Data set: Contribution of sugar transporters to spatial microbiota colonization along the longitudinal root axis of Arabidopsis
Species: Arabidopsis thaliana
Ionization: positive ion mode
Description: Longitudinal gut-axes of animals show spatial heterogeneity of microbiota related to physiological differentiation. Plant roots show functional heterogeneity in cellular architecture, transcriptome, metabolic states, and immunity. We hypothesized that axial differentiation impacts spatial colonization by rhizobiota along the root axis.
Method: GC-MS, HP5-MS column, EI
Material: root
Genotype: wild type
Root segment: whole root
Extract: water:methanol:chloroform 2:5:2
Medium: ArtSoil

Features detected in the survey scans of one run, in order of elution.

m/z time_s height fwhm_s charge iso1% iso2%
101.042 767 5.5e3 2 - - -
307.155 767 4.7e3 2 - - -
259.119 767 3.8e3 1 - - -
127.027 767 3.7e3 28 - - -
155.052 767 1.0e4 2 - - -
218.108 767 4.1e3 2 - - -
275.161 768 1.9e4 2 1 22 -
171.094 768 5.7e3 2 - - -
272.117 768 4.5e3 2 - - -
221.086 768 5.0e3 4 - - -
117.041 769 3.6e3 2 - - -
83.083 770 4.9e3 2 - - -
97.101 770 2.2e4 2 1 12 -
231.123 770 8.6e3 2 - - -
123.117 770 5.6e3 2 - - -
143.054 770 4.3e3 2 - - -
137.133 770 4.2e3 2 - - -
69.070 770 4.9e3 2 - - -
81.069 770 3.6e3 3 - - -
217.086 770 5.1e3 1 - - -
133.037 770 4.4e3 4 - - -
305.112 770 4.3e3 1 - - -
277.148 770 2.1e4 2 1 29 15
160.079 770 2.1e4 2 - - -
189.077 770 1.9e4 2 1 20 -
161.084 770 4.8e3 2 - - -
105.072 770 4.6e3 2 - - -
466.195 770 4.4e3 2 1 34 24
293.141 770 4.4e3 2 1 31 -
133.050 770 4.3e3 1 - - -
241.051 770 4.2e3 2 - - -
130.064 770 3.9e3 2 - - -
321.138 771 1.2e4 2 - - -
133.016 771 4.8e3 2 - - -
299.089 771 4.7e3 2 1 27 -
89.041 771 4.5e3 5 - - -
84.081 771 3.9e3 2 - - -
232.119 771 9.3e3 2 - - -
245.103 771 7.2e3 2 1 26 -
345.137 772 6.8e3 2 1 32 18
255.086 772 4.9e3 2 1 23 -
174.113 772 3.9e3 5 - - -
307.158 773 4.0e3 2 1 35 -
272.150 774 5.5e3 2 - - -
129.037 774 2.0e4 1 - - -
103.021 774 1.0e4 1 1 11 -
129.072 775 2.8e4 1 - - -
149.054 775 2.3e4 2 - - -
117.037 775 2.1e4 1 1 11 -
133.015 775 1.7e4 2 - - -
243.123 775 1.6e4 1 - - -
171.084 775 1.6e4 1 1 16 -
131.037 775 1.6e4 2 1 16 -
143.057 775 1.6e4 2 - - -
133.048 775 1.5e4 1 - - -
103.056 775 1.2e4 1 1 12 -
81.034 775 1.1e4 1 1 8 -
155.055 775 1.0e4 2 - - -
317.143 775 8.0e3 1 1 34 -
142.081 775 8.0e3 1 - - -
101.033 775 7.5e3 1 - - -
161.064 775 7.5e3 1 1 11 -
69.032 775 7.3e3 1 - - -
245.107 775 6.7e3 2 - - -
113.042 775 5.5e3 1 1 15 -
116.030 775 5.5e3 1 - - -
89.041 775 5.0e3 2 1 13 -
169.069 775 4.4e3 1 - - -
244.123 775 4.4e3 2 - - -
332.165 775 4.4e3 1 - - -
183.049 775 3.9e3 2 - - -
207.033 777 2.4e4 2 1 21 13
295.104 777 1.9e4 2 1 30 19
281.052 777 1.5e4 2 1 26 20
341.019 777 1.0e4 2 1 30 23
369.123 777 9.7e3 1 1 39 21
355.072 777 3.8e3 2 1 29 23
147.174 778 4.2e3 10 - - -
217.108 778 1.4e4 2 1 21 10
191.092 778 7.9e3 1 1 19 -
156.082 779 4.9e3 9 - - -
155.087 780 3.8e3 2 - - -
197.133 780 7.2e3 6 1 17 -
117.072 784 8.2e3 4 - - -
304.126 787 4.0e3 2 - - -
61.009 788 9.1e3 2 - - -
74.015 788 3.9e4 2 - - -
100.030 788 3.8e4 2 - - -
153.046 788 3.1e4 2 - - -
185.072 788 2.9e4 2 - - -
227.140 788 2.7e4 1 - - -
63.023 788 2.7e4 2 - - -
131.037 788 2.6e4 2 - - -
203.109 788 2.5e4 1 - - -
160.076 788 2.4e4 2 1 21 4
317.161 788 1.5e4 1 - - -
159.069 788 1.3e4 2 - - -
88.027 788 1.3e4 2 - - -
115.045 788 1.3e4 2 - - -
90.043 788 1.2e4 2 - - -
99.021 788 1.2e4 2 - - -
145.055 788 1.1e4 2 - - -
87.023 788 1.0e4 2 - - -
113.041 788 9.6e3 2 - - -
221.087 788 8.8e3 2 1 25 18
207.105 788 8.1e3 2 1 20 -
64.023 788 7.8e3 2 - - -
93.040 788 7.2e3 2 - - -
228.139 788 6.7e3 2 - - -
65.037 788 5.9e3 2 - - -
139.068 788 5.5e3 1 - - -
86.015 788 5.3e3 2 - - -
230.113 788 5.2e3 2 - - -
98.017 788 4.9e3 2 - - -
126.070 788 4.9e3 2 - - -
72.039 788 4.6e3 2 - - -
344.177 788 3.9e3 1 - - -
216.116 788 3.9e3 1 - - -
81.034 788 3.8e3 2 - - -
151.044 788 3.6e3 3 - - -
141.058 788 3.6e3 2 - - -
80.013 788 3.6e3 2 - - -
157.072 788 3.6e4 2 - - -
191.091 788 2.8e4 2 1 19 -
277.148 788 2.7e4 2 1 30 14
243.124 788 2.4e4 2 1 25 -
206.108 788 2.0e4 2 - - -
78.037 788 2.0e4 3 - - -
142.055 788 1.8e4 2 - - -
62.015 788 1.7e4 2 - - -
143.059 788 1.7e4 2 - - -
131.069 788 1.7e4 1 - - -
144.047 788 1.6e4 2 - - -
114.039 788 1.4e4 2 - - -
229.114 788 1.3e4 2 - - -
126.033 788 1.1e4 2 - - -
140.051 788 1.1e4 2 - - -
158.069 788 1.0e4 2 - - -
104.054 788 9.4e3 2 - - -
422.217 788 9.3e3 2 1 39 24
245.145 788 7.9e3 1 - - -
306.149 788 7.3e3 2 - - -
291.128 788 6.6e3 2 1 32 22
150.053 788 6.1e3 2 - - -
170.063 788 5.2e3 2 - - -
305.140 788 5.1e3 2 - - -
132.042 788 5.0e3 2 - - -
395.193 788 5.0e3 2 1 34 20
134.046 788 4.9e3 2 - - -
211.109 788 4.6e3 1 - - -
173.109 788 4.2e3 2 - - -
175.060 788 4.0e3 2 - - -
83.056 788 3.9e3 2 - - -
151.041 788 3.7e3 3 - - -
207.034 788 5.2e3 3 - - -
175.113 789 3.9e3 2 - - -
174.113 789 2.0e4 2 - - -
392.176 793 1.2e4 2 1 33 17
89.042 793 8.2e3 2 - - -
302.126 794 8.8e3 2 1 25 14
174.113 794 3.8e3 2 - - -
295.084 795 1.8e4 2 1 24 11
279.053 795 6.6e3 2 1 28 24
305.143 796 6.9e3 1 - - -
395.186 797 4.3e3 2 - - -
217.074 797 3.0e4 2 1 19 9
189.078 797 6.3e3 2 - - -
205.109 797 1.6e4 2 1 22 -
117.037 797 9.9e3 2 - - -
394.186 797 9.3e3 2 - - -
333.140 797 5.3e3 2 - - -
319.157 797 4.3e3 2 - - -
221.086 797 4.1e3 2 - - -
117.072 798 2.2e4 2 - - -
191.093 798 4.1e3 3 - - -
103.021 798 3.6e3 3 - - -
116.065 798 1.0e4 2 - - -
161.100 798 4.4e3 2 - - -
101.042 798 7.6e3 3 - - -
243.123 799 4.3e3 2 - - -
292.136 799 4.2e3 2 - - -
204.101 799 4.1e3 4 - - -
297.100 800 4.0e3 1 1 24 -
259.119 802 9.5e3 3 1 26 12
349.169 802 7.9e3 3 1 36 18
159.083 802 5.4e3 3 - - -
69.030 802 5.3e3 6 - - -
153.091 803 7.9e3 1 - - -
84.031 803 5.0e3 2 - - -
100.057 803 3.4e4 2 - - -
341.131 803 2.0e4 2 1 30 15
186.100 803 1.7e4 2 - - -
188.094 803 1.2e4 2 - - -
100.021 803 1.2e4 2 - - -
99.037 803 8.2e3 2 - - -
270.130 803 6.9e3 2 1 22 -
155.060 803 6.4e3 2 - - -
190.086 803 6.2e3 1 - - -
198.054 803 4.4e3 2 - - -
214.085 803 3.6e3 2 - - -
